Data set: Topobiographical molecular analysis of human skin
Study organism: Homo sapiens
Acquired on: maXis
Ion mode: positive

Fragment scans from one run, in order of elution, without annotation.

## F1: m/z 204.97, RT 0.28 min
{"productMz": [75.45, 100.94, 109.65, 113.97, 116.96, 126.00, 128.95, 141.96, 145.93, 145.96, 150.16, 159.97, 163.94, 170.97, 185.96, 186.86, 186.96, 187.96, 188.96, 198.97, 204.97, 205.09],
 "h": [140, 226, 143, 157, 281, 149, 187, 149, 355, 179, 149, 168, 534, 146, 171, 171, 999, 217, 256, 184, 237, 358]}

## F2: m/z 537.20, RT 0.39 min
{"productMz": [122.52, 168.76, 209.11, 236.96, 250.97, 267.00, 268.98, 269.98, 270.98, 280.95, 283.03, 287.29, 289.01, 290.00, 343.03, 344.03, 359.06, 360.06, 361.06, 401.11, 402.11, 507.66],
 "h": [63, 61, 58, 60, 71, 103, 146, 98, 149, 81, 68, 57, 64, 73, 188, 83, 999, 246, 174, 111, 152, 62]}

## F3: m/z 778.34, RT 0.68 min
{"productMz": [152.07, 153.07, 154.08, 270.96, 389.00, 403.02, 405.01, 406.01, 407.01, 411.09, 421.04, 423.05, 437.32, 439.05, 463.09, 464.09, 465.09, 505.14, 515.09, 516.09, 517.08, 641.22],
 "h": [231, 217, 357, 166, 160, 270, 999, 310, 308, 146, 547, 148, 156, 270, 916, 413, 174, 373, 859, 480, 231, 221]}

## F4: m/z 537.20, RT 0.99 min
{"productMz": [105.07, 107.31, 236.96, 250.97, 268.99, 278.98, 280.97, 283.96, 298.62, 339.22, 343.03, 356.16, 359.06, 360.06, 361.06, 363.06, 401.02, 401.10, 403.11, 423.52, 503.42, 537.36],
 "h": [156, 123, 169, 156, 272, 125, 149, 123, 188, 137, 147, 180, 999, 571, 171, 142, 123, 147, 132, 169, 147, 173]}

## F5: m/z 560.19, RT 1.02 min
{"productMz": [158.00, 242.98, 276.92, 341.18, 346.03, 355.20, 374.17, 396.23, 404.10, 405.46, 412.67, 460.01, 468.11, 474.03, 483.30, 495.34, 514.12, 522.33, 524.10, 526.99, 540.02, 560.19],
 "h": [299, 265, 353, 394, 265, 258, 258, 353, 326, 231, 381, 313, 306, 299, 313, 455, 265, 265, 381, 374, 183, 999]}

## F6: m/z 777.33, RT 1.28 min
{"productMz": [367.52, 405.01, 406.01, 421.04, 422.04, 423.03, 463.09, 464.10, 465.08, 494.35, 505.14, 507.13, 515.08, 516.08, 547.18, 549.18, 557.12, 589.21, 599.18, 600.17, 641.24, 642.23],
 "h": [160, 550, 160, 490, 209, 209, 999, 287, 311, 224, 224, 211, 434, 265, 268, 162, 179, 164, 354, 244, 306, 179]}

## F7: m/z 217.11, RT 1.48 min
{"productMz": [77.71, 85.22, 97.12, 135.05, 147.06, 155.00, 158.96, 162.62, 165.45, 170.99, 177.62, 179.11, 180.95, 188.97, 193.04, 199.02, 199.09, 205.90, 207.44, 215.09, 217.11, 217.33],
 "h": [132, 51, 53, 64, 49, 73, 75, 93, 106, 97, 95, 71, 64, 77, 114, 101, 105, 97, 79, 176, 999, 35]}

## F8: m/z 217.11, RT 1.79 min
{"productMz": [98.31, 117.98, 131.93, 141.79, 152.99, 154.14, 155.08, 159.55, 165.08, 165.90, 169.60, 170.97, 174.02, 199.00, 199.07, 200.98, 215.09, 217.08, 217.11],
 "h": [86, 80, 98, 37, 111, 83, 70, 113, 85, 101, 141, 103, 88, 93, 88, 57, 95, 100, 999]}

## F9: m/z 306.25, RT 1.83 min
{"productMz": [92.09, 95.22, 115.08, 172.99, 206.87, 211.07, 217.86, 230.52, 239.14, 242.94, 247.09, 255.12, 258.03, 262.88, 265.22, 279.25, 286.99, 295.60, 295.99, 306.09, 306.20, 306.25],
 "h": [926, 651, 796, 579, 622, 868, 608, 738, 941, 681, 478, 796, 709, 521, 681, 999, 753, 883, 854, 738, 926, 767]}

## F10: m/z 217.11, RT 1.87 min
{"productMz": [136.12, 141.87, 141.96, 144.05, 150.02, 154.79, 154.93, 162.15, 173.47, 175.96, 177.88, 186.89, 190.92, 194.95, 197.02, 201.18, 213.19, 215.13, 216.98, 217.11],
 "h": [108, 45, 92, 74, 100, 69, 84, 96, 108, 74, 49, 96, 98, 137, 108, 114, 82, 121, 112, 999]}

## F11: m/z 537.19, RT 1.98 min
{"productMz": [170.20, 180.99, 227.80, 239.50, 250.97, 268.98, 305.59, 343.03, 344.03, 359.06, 360.07, 361.06, 362.07, 363.05, 382.70, 401.11, 402.12, 439.78, 489.49, 496.31, 511.01, 512.02],
 "h": [121, 111, 106, 134, 106, 104, 98, 232, 104, 999, 283, 353, 106, 104, 98, 213, 108, 102, 127, 115, 100, 121]}

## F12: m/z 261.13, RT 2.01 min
{"productMz": [83.31, 91.81, 105.55, 154.97, 170.12, 173.11, 184.20, 185.05, 186.98, 188.13, 191.01, 195.15, 199.06, 220.60, 233.07, 238.89, 238.98, 248.94, 251.85, 259.12, 261.10, 261.13],
 "h": [91, 87, 100, 64, 81, 83, 91, 84, 74, 73, 68, 84, 74, 80, 137, 65, 83, 78, 70, 68, 71, 999]}

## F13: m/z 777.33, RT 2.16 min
{"productMz": [177.07, 328.98, 345.01, 369.04, 401.56, 405.01, 406.01, 411.09, 421.04, 463.09, 463.14, 465.09, 493.32, 505.13, 515.09, 516.09, 547.19, 557.13, 599.18, 600.19, 641.22, 661.22],
 "h": [157, 205, 235, 348, 157, 562, 221, 193, 999, 707, 214, 169, 186, 242, 540, 301, 294, 216, 301, 221, 390, 228]}

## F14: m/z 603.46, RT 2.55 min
{"productMz": [161.48, 164.92, 180.05, 236.06, 263.07, 296.09, 314.58, 321.21, 322.22, 323.08, 331.60, 338.11, 338.20, 339.17, 339.22, 340.22, 357.23, 453.20, 516.25, 541.18, 603.40, 603.47],
 "h": [176, 152, 135, 179, 173, 135, 133, 417, 149, 162, 146, 152, 146, 160, 999, 135, 233, 152, 149, 133, 144, 160]}

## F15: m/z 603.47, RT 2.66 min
{"productMz": [157.02, 178.77, 193.08, 198.81, 235.16, 251.22, 262.41, 299.17, 303.11, 305.04, 321.21, 323.22, 333.16, 338.18, 338.23, 339.22, 341.23, 343.25, 357.24, 397.22, 397.95, 603.46],
 "h": [133, 197, 144, 158, 189, 155, 150, 161, 158, 139, 475, 142, 189, 155, 158, 999, 147, 180, 275, 178, 136, 241]}

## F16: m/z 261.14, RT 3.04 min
{"productMz": [100.92, 104.82, 107.08, 122.10, 127.16, 129.83, 148.08, 175.00, 179.07, 201.17, 210.04, 213.94, 219.06, 221.94, 223.43, 223.92, 229.07, 254.20, 259.12, 261.03, 261.10, 261.13],
 "h": [152, 159, 128, 168, 128, 112, 121, 133, 135, 114, 138, 119, 166, 107, 112, 128, 107, 133, 156, 140, 117, 999]}

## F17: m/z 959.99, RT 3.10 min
{"productMz": [225.13, 316.89, 360.15, 414.94, 500.83, 507.08, 514.98, 535.21, 588.22, 594.68, 675.25, 676.33, 678.19, 764.82, 778.38, 794.19, 840.76, 884.52, 905.47, 922.05, 957.45, 959.97],
 "h": [124, 105, 143, 110, 126, 116, 103, 112, 141, 124, 101, 116, 122, 107, 124, 110, 112, 114, 103, 135, 129, 999]}

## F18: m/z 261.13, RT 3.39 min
{"productMz": [128.98, 131.01, 139.04, 156.10, 175.00, 189.93, 195.06, 212.15, 219.06, 219.10, 219.94, 220.83, 221.00, 223.11, 232.05, 239.08, 239.92, 242.93, 258.92, 259.16, 261.13, 261.20],
 "h": [49, 45, 121, 58, 112, 130, 115, 92, 112, 123, 117, 92, 123, 101, 123, 92, 74, 139, 94, 112, 999, 128]}

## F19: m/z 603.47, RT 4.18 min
{"productMz": [83.22, 88.35, 89.66, 98.98, 99.05, 139.11, 148.48, 321.21, 322.21, 334.68, 335.01, 337.21, 339.12, 339.22, 343.22, 357.23, 440.11, 446.63, 543.04, 601.58, 603.32, 603.47],
 "h": [146, 188, 146, 188, 146, 148, 148, 999, 132, 159, 178, 146, 146, 631, 217, 172, 162, 132, 172, 154, 154, 737]}

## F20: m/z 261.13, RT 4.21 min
{"productMz": [99.58, 114.72, 132.29, 136.61, 197.97, 205.05, 210.10, 210.14, 211.06, 215.09, 215.49, 222.93, 222.98, 233.03, 246.82, 252.04, 257.87, 259.26, 261.08, 261.13],
 "h": [90, 109, 114, 42, 72, 103, 100, 38, 85, 69, 60, 47, 78, 92, 129, 76, 76, 94, 67, 999]}

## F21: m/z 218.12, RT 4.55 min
{"productMz": [78.91, 86.92, 87.18, 92.56, 95.81, 101.96, 107.56, 135.05, 145.07, 157.11, 160.99, 168.94, 173.95, 181.06, 196.02, 196.13, 196.52, 196.54, 201.05, 207.60, 216.15, 218.11],
 "h": [462, 403, 487, 453, 646, 537, 495, 587, 445, 504, 411, 495, 369, 395, 545, 453, 378, 479, 495, 479, 562, 999]}

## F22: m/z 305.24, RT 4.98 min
{"productMz": [121.11, 122.08, 126.92, 162.05, 173.05, 195.28, 202.04, 204.88, 217.03, 248.59, 252.53, 254.91, 257.27, 262.11, 262.17, 264.19, 279.98, 283.05, 286.28, 303.14, 305.16, 305.29],
 "h": [198, 210, 230, 198, 262, 206, 226, 210, 194, 214, 274, 238, 289, 202, 226, 202, 274, 281, 190, 206, 999, 507]}

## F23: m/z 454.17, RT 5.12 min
{"productMz": [145.09, 166.16, 210.18, 225.12, 237.18, 240.97, 241.07, 245.18, 262.83, 286.13, 321.20, 323.22, 393.01, 396.04, 408.27, 411.20, 413.25, 427.30, 429.23, 436.39, 454.01, 454.17],
 "h": [358, 345, 339, 376, 321, 382, 376, 358, 296, 296, 321, 370, 302, 376, 450, 364, 358, 321, 296, 314, 308, 999]}

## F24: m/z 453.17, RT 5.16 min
{"productMz": [85.15, 109.10, 131.00, 175.10, 228.21, 239.17, 271.95, 279.03, 285.28, 301.05, 303.18, 310.42, 317.12, 321.21, 324.95, 330.14, 349.87, 398.67, 427.31, 434.24, 437.06, 453.17],
 "h": [76, 70, 66, 73, 65, 64, 73, 73, 74, 80, 69, 76, 64, 64, 77, 82, 78, 88, 81, 65, 81, 999]}

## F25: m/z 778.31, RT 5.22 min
{"productMz": [153.07, 167.09, 247.08, 405.01, 406.01, 411.10, 421.04, 422.04, 423.04, 439.05, 441.05, 463.09, 464.10, 505.13, 515.08, 515.14, 516.09, 517.09, 547.18, 641.22, 642.23, 659.24],
 "h": [187, 185, 181, 500, 311, 245, 982, 540, 328, 461, 210, 999, 445, 243, 955, 267, 575, 249, 295, 291, 298, 181]}

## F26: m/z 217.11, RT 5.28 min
{"productMz": [78.65, 81.37, 120.06, 129.97, 130.85, 166.09, 176.95, 183.10, 184.73, 185.07, 187.59, 195.08, 196.55, 197.15, 198.05, 198.16, 203.07, 209.47, 215.09, 215.14, 217.08, 217.11],
 "h": [92, 76, 99, 76, 63, 78, 72, 118, 79, 94, 78, 65, 86, 85, 71, 91, 69, 79, 132, 92, 99, 999]}

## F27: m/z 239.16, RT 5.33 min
{"productMz": [84.05, 96.53, 105.03, 107.09, 126.97, 172.98, 190.08, 191.03, 195.13, 202.41, 211.92, 213.97, 215.06, 221.12, 223.21, 228.53, 229.64, 237.14, 239.00, 239.10, 239.16, 239.22],
 "h": [130, 96, 109, 103, 109, 96, 128, 113, 113, 109, 138, 122, 100, 111, 107, 105, 119, 210, 98, 111, 999, 132]}

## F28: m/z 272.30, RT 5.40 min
{"productMz": [100.19, 136.93, 147.43, 148.02, 150.90, 157.00, 162.52, 164.69, 168.13, 171.11, 186.09, 205.89, 211.99, 217.15, 219.05, 227.05, 254.30, 265.06, 270.16, 270.31, 272.20, 272.30],
 "h": [66, 90, 68, 65, 75, 74, 65, 77, 69, 75, 71, 65, 117, 82, 65, 91, 72, 72, 80, 66, 75, 999]}

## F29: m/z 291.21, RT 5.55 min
{"productMz": [101.95, 163.11, 176.62, 177.12, 185.05, 203.14, 204.15, 207.04, 210.18, 219.18, 220.18, 223.06, 223.09, 230.11, 248.15, 273.88, 275.20, 291.11, 291.16, 291.20, 291.20, 291.23],
 "h": [152, 119, 115, 104, 140, 94, 94, 104, 146, 999, 361, 140, 100, 111, 134, 106, 159, 123, 115, 202, 96, 106]}

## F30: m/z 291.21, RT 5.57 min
{"productMz": [94.52, 104.62, 134.64, 142.80, 162.60, 165.13, 193.96, 198.62, 199.16, 215.16, 219.18, 220.18, 221.55, 233.19, 238.65, 241.00, 246.18, 247.08, 248.01, 252.04, 271.10, 291.16],
 "h": [130, 117, 109, 111, 103, 126, 107, 103, 122, 103, 999, 384, 113, 149, 103, 115, 132, 103, 119, 113, 105, 139]}

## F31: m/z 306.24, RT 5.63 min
{"productMz": [117.05, 117.07, 149.01, 158.50, 178.00, 183.06, 187.59, 220.94, 229.12, 238.99, 245.00, 263.08, 263.14, 269.00, 286.13, 287.12, 288.08, 288.11, 288.17, 306.07, 306.16, 306.25],
 "h": [572, 391, 355, 405, 384, 405, 550, 427, 355, 500, 362, 391, 463, 521, 478, 376, 413, 369, 434, 434, 999, 601]}

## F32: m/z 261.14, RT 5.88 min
{"productMz": [75.52, 98.45, 113.12, 130.21, 150.29, 172.70, 177.68, 201.02, 219.11, 223.05, 225.08, 225.91, 228.90, 231.09, 237.96, 239.64, 241.11, 242.11, 245.07, 259.09, 261.13, 261.22],
 "h": [188, 168, 125, 122, 122, 153, 122, 162, 220, 171, 188, 156, 200, 145, 174, 136, 125, 180, 139, 200, 999, 122]}

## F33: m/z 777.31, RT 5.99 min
{"productMz": [152.06, 153.07, 268.98, 387.00, 405.01, 406.01, 407.01, 412.10, 421.04, 422.04, 423.05, 439.05, 440.04, 463.09, 464.09, 465.10, 505.15, 506.13, 515.08, 516.08, 517.08, 518.09],
 "h": [477, 335, 237, 339, 707, 490, 237, 237, 635, 253, 432, 330, 237, 798, 339, 321, 289, 260, 999, 676, 253, 235]}

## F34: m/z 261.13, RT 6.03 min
{"productMz": [127.06, 145.38, 149.82, 153.08, 155.12, 169.24, 171.24, 187.03, 196.96, 203.04, 219.99, 224.09, 225.02, 227.06, 233.07, 252.10, 259.17, 261.13],
 "h": [108, 135, 329, 108, 101, 129, 158, 99, 117, 80, 92, 92, 170, 207, 69, 138, 94, 999]}

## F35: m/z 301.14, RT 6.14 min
{"productMz": [86.19, 122.13, 129.05, 153.07, 162.96, 177.17, 217.07, 220.17, 226.72, 233.26, 238.42, 245.07, 253.96, 260.55, 268.14, 277.02, 283.16, 283.29, 299.11, 299.16, 299.22, 301.14],
 "h": [107, 117, 103, 117, 105, 137, 129, 133, 103, 127, 137, 199, 109, 105, 107, 129, 105, 175, 121, 175, 105, 999]}

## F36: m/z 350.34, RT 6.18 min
{"productMz": [107.14, 111.12, 112.03, 149.37, 203.18, 219.69, 227.07, 268.07, 281.28, 294.65, 303.26, 308.89, 310.35, 321.21, 333.32, 348.13, 348.25, 348.32, 348.43, 350.15, 350.20, 350.34],
 "h": [108, 95, 160, 151, 136, 93, 106, 168, 119, 106, 95, 93, 112, 112, 93, 125, 134, 114, 108, 127, 117, 999]}

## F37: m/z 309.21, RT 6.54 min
{"productMz": [147.12, 168.06, 201.10, 221.15, 227.09, 263.56, 263.73, 265.93, 266.06, 271.16, 275.31, 278.19, 288.58, 289.08, 290.08, 297.07, 297.59, 303.21, 307.19, 308.91, 309.13, 309.20],
 "h": [60, 74, 60, 59, 63, 58, 58, 63, 81, 64, 68, 62, 62, 63, 71, 62, 57, 58, 56, 59, 152, 999]}

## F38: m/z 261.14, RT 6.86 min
{"productMz": [121.95, 135.66, 136.94, 172.10, 176.55, 206.08, 213.19, 218.02, 218.09, 241.11, 259.17, 259.21, 261.13, 261.22, 261.24],
 "h": [58, 81, 74, 52, 112, 66, 72, 96, 80, 65, 50, 69, 999, 90, 30]}

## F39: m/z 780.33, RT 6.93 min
{"productMz": [233.20, 271.00, 346.02, 405.01, 406.01, 407.01, 421.04, 422.05, 440.06, 441.06, 463.09, 463.70, 464.09, 465.09, 466.09, 505.13, 507.13, 515.09, 516.08, 548.20, 641.22, 659.24],
 "h": [202, 199, 267, 775, 227, 280, 999, 538, 225, 293, 492, 194, 896, 517, 272, 290, 222, 676, 822, 373, 494, 270]}

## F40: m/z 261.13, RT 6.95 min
{"productMz": [95.50, 98.75, 117.45, 122.44, 126.64, 138.75, 139.55, 145.01, 149.01, 152.06, 161.28, 164.54, 192.98, 209.47, 215.97, 218.89, 223.00, 229.16, 241.15, 259.12, 260.99, 261.13],
 "h": [97, 89, 81, 94, 86, 86, 78, 77, 80, 78, 87, 84, 74, 100, 90, 75, 74, 78, 103, 105, 93, 999]}

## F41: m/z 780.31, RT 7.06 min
{"productMz": [345.00, 369.05, 405.01, 406.01, 412.09, 421.04, 422.05, 423.04, 463.09, 464.09, 465.09, 505.13, 507.14, 515.09, 516.08, 517.09, 519.08, 557.13, 560.13, 641.22, 659.23, 660.24],
 "h": [199, 225, 455, 345, 235, 999, 876, 238, 515, 510, 384, 324, 235, 353, 617, 188, 186, 254, 188, 243, 280, 183]}

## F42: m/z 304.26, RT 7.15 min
{"productMz": [84.11, 84.46, 129.15, 142.82, 175.75, 198.57, 211.08, 211.17, 218.07, 219.17, 227.10, 232.17, 233.80, 244.91, 262.07, 263.20, 265.26, 283.61, 286.28, 287.90, 302.21, 304.26],
 "h": [409, 311, 337, 324, 500, 396, 357, 318, 389, 298, 441, 311, 370, 305, 318, 279, 337, 292, 285, 337, 260, 999]}

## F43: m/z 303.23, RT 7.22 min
{"productMz": [89.16, 92.10, 103.25, 112.99, 137.04, 167.11, 182.59, 200.38, 215.03, 224.96, 225.90, 229.04, 229.08, 242.14, 246.06, 258.97, 261.90, 263.53, 284.13, 284.28, 301.14, 303.14],
 "h": [700, 700, 712, 609, 792, 700, 815, 861, 620, 884, 838, 689, 666, 632, 666, 632, 620, 678, 735, 815, 999, 643]}

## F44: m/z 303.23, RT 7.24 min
{"productMz": [128.35, 139.16, 139.42, 145.67, 156.15, 165.09, 167.07, 171.96, 184.02, 194.72, 225.19, 235.98, 237.89, 245.89, 255.16, 283.85, 285.14, 285.29, 301.18, 301.21, 303.14, 303.23],
 "h": [516, 375, 425, 458, 533, 416, 375, 383, 341, 450, 508, 300, 366, 333, 383, 391, 308, 533, 466, 425, 608, 999]}

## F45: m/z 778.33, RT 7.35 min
{"productMz": [117.07, 152.06, 153.08, 250.97, 346.01, 376.06, 387.00, 405.02, 407.02, 421.04, 421.09, 422.04, 440.06, 457.07, 463.09, 464.09, 465.09, 505.13, 515.08, 516.09, 517.08, 641.22],
 "h": [165, 246, 337, 215, 221, 158, 189, 321, 171, 999, 215, 268, 246, 209, 615, 274, 199, 223, 849, 258, 175, 156]}

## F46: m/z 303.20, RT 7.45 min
{"productMz": [78.26, 138.90, 157.98, 164.58, 184.80, 189.17, 194.48, 210.87, 244.23, 248.02, 260.92, 272.48, 276.81, 282.03, 283.17, 283.23, 289.27, 294.16, 301.14, 303.18, 303.23, 303.29],
 "h": [393, 418, 475, 393, 328, 385, 565, 459, 508, 401, 426, 385, 450, 352, 508, 516, 393, 410, 360, 532, 999, 328]}

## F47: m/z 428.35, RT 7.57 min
{"productMz": [153.36, 213.66, 265.40, 271.17, 310.35, 315.18, 316.19, 329.11, 337.17, 353.22, 356.98, 366.95, 382.17, 387.75, 388.08, 406.32, 407.86, 412.11, 425.29, 426.29, 428.32, 428.41],
 "h": [42, 46, 43, 61, 45, 76, 64, 41, 45, 54, 45, 45, 47, 59, 46, 49, 42, 49, 787, 999, 50, 52]}

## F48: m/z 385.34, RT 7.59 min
{"productMz": [78.30, 80.61, 106.54, 111.05, 124.70, 133.00, 133.09, 142.99, 163.15, 179.05, 188.01, 217.10, 247.61, 257.12, 257.14, 335.27, 338.34, 339.35, 345.18, 346.18, 357.24, 359.21],
 "h": [159, 180, 156, 191, 159, 175, 162, 185, 159, 167, 159, 164, 209, 241, 318, 185, 999, 570, 170, 170, 191, 159]}

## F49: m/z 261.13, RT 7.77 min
{"productMz": [86.60, 131.00, 139.05, 153.10, 170.52, 180.93, 191.99, 197.20, 211.87, 215.88, 222.19, 226.16, 233.38, 235.11, 240.28, 243.92, 245.19, 245.24, 256.19, 259.13, 261.09, 261.13],
 "h": [63, 41, 76, 46, 67, 49, 57, 67, 60, 45, 68, 76, 53, 47, 50, 47, 64, 54, 52, 48, 55, 999]}

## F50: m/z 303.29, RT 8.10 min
{"productMz": [76.53, 86.75, 92.72, 107.19, 117.88, 123.12, 185.89, 199.24, 205.09, 209.51, 215.13, 243.90, 259.35, 261.14, 285.28, 301.08, 301.13, 301.15, 303.11, 303.15, 303.23, 303.25],
 "h": [207, 247, 243, 227, 243, 243, 203, 279, 223, 271, 231, 247, 243, 247, 999, 342, 386, 617, 219, 302, 342, 239]}

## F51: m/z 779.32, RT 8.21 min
{"productMz": [119.53, 153.07, 328.98, 345.00, 346.99, 388.00, 392.97, 405.01, 407.01, 421.04, 422.05, 423.04, 439.05, 463.08, 464.09, 465.09, 466.09, 505.14, 515.08, 516.09, 535.10, 556.49],
 "h": [160, 331, 140, 213, 138, 202, 147, 443, 147, 854, 222, 213, 303, 296, 500, 138, 248, 149, 999, 371, 151, 149]}

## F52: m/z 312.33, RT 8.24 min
{"productMz": [84.41, 137.56, 149.06, 151.15, 159.02, 187.11, 188.12, 193.83, 196.17, 209.12, 210.12, 217.20, 221.15, 265.68, 309.56, 309.79, 310.14, 310.17, 310.21, 312.14, 312.33, 312.37],
 "h": [93, 93, 103, 85, 77, 85, 80, 95, 80, 85, 92, 93, 101, 109, 97, 85, 93, 85, 82, 85, 999, 140]}

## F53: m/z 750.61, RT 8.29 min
{"productMz": [87.32, 173.16, 265.15, 277.22, 342.17, 371.63, 395.08, 411.45, 413.27, 414.27, 415.27, 429.32, 464.54, 471.31, 493.39, 543.16, 549.49, 607.57, 734.67, 750.35, 750.54, 750.59],
 "h": [84, 95, 89, 82, 86, 112, 93, 79, 999, 379, 154, 99, 79, 86, 77, 92, 74, 83, 93, 80, 108, 122]}

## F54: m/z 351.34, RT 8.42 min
{"productMz": [132.79, 137.10, 143.09, 143.29, 151.57, 155.09, 161.64, 163.48, 180.77, 191.11, 218.10, 226.86, 233.07, 267.23, 286.40, 286.83, 312.08, 331.31, 349.18, 351.25, 351.29, 351.35],
 "h": [196, 169, 151, 145, 174, 193, 185, 185, 185, 174, 174, 151, 148, 145, 169, 180, 151, 182, 999, 151, 143, 254]}

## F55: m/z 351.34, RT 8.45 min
{"productMz": [125.13, 165.09, 205.85, 217.52, 229.68, 262.18, 305.28, 313.30, 315.34, 315.82, 317.70, 329.86, 330.41, 331.30, 342.95, 349.19, 349.25, 349.31, 349.31, 351.20, 351.25, 351.34],
 "h": [144, 153, 112, 144, 170, 118, 286, 130, 135, 139, 130, 132, 114, 163, 116, 999, 125, 123, 121, 163, 116, 260]}

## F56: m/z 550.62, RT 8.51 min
{"productMz": [255.06, 255.24, 265.25, 269.13, 323.23, 324.21, 341.65, 347.63, 355.21, 365.15, 379.21, 482.99, 510.97, 511.49, 528.52, 539.51, 540.02, 540.49, 547.30, 547.72, 548.35, 550.63],
 "h": [110, 114, 122, 110, 134, 118, 105, 110, 130, 120, 126, 122, 124, 128, 136, 114, 225, 120, 112, 136, 112, 999]}

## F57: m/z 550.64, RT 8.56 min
{"productMz": [111.12, 163.12, 184.02, 213.15, 247.25, 255.14, 278.09, 298.35, 371.15, 381.11, 392.33, 442.40, 504.26, 512.19, 528.00, 537.01, 537.50, 538.50, 547.37, 548.50, 550.24, 550.63],
 "h": [169, 175, 169, 293, 175, 169, 158, 267, 138, 178, 141, 175, 192, 146, 149, 324, 198, 149, 238, 221, 141, 999]}

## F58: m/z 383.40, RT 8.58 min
{"productMz": [172.52, 186.47, 239.24, 243.13, 271.16, 277.29, 322.22, 326.06, 328.35, 335.30, 338.35, 339.35, 339.95, 340.35, 341.75, 345.20, 349.21, 375.48, 381.34, 381.37, 383.16, 383.27],
 "h": [107, 92, 84, 92, 77, 82, 77, 77, 88, 77, 999, 145, 110, 156, 82, 82, 100, 80, 143, 100, 77, 106]}

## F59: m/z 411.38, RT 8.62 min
{"productMz": [100.96, 102.70, 215.47, 222.16, 231.08, 250.16, 250.19, 251.16, 267.16, 280.23, 333.31, 359.82, 368.11, 370.80, 379.18, 407.26, 408.28, 408.35, 409.14, 409.21, 411.30, 411.39],
 "h": [974, 999, 839, 703, 716, 937, 863, 716, 888, 789, 876, 752, 679, 679, 728, 801, 925, 728, 691, 764, 679, 679]}

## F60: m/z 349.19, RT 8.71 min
{"productMz": [95.09, 137.14, 158.97, 201.17, 205.08, 209.51, 214.12, 223.13, 240.90, 266.84, 292.26, 304.26, 305.27, 311.33, 330.27, 333.30, 335.31, 335.59, 347.19, 347.23, 349.19, 349.28],
 "h": [57, 63, 64, 66, 71, 57, 70, 58, 83, 67, 62, 58, 64, 64, 60, 91, 63, 61, 66, 58, 999, 80]}

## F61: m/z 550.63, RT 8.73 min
{"productMz": [149.03, 157.53, 187.06, 200.72, 210.19, 262.17, 263.14, 281.27, 311.07, 381.30, 387.20, 425.10, 446.80, 507.19, 527.00, 528.00, 538.00, 539.51, 541.99, 547.45, 548.43, 550.63],
 "h": [126, 132, 121, 144, 141, 115, 119, 168, 123, 117, 132, 171, 137, 119, 119, 148, 146, 137, 119, 137, 117, 999]}

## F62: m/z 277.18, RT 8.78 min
{"productMz": [95.41, 104.11, 107.09, 107.98, 121.52, 149.06, 153.13, 157.10, 158.14, 195.48, 215.92, 219.14, 219.18, 233.07, 236.05, 251.23, 255.38, 257.14, 275.11, 277.11, 277.18, 277.25],
 "h": [151, 105, 187, 129, 184, 135, 190, 110, 234, 105, 127, 118, 171, 308, 121, 154, 110, 176, 135, 168, 999, 127]}

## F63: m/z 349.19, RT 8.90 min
{"productMz": [76.75, 77.04, 149.06, 182.03, 186.10, 233.15, 249.25, 255.43, 266.40, 278.67, 282.13, 284.00, 287.09, 292.99, 304.27, 305.25, 305.70, 307.15, 316.14, 329.24, 339.94, 349.19],
 "h": [34, 35, 38, 47, 39, 35, 42, 36, 38, 36, 35, 44, 40, 37, 102, 39, 35, 38, 36, 38, 36, 999]}
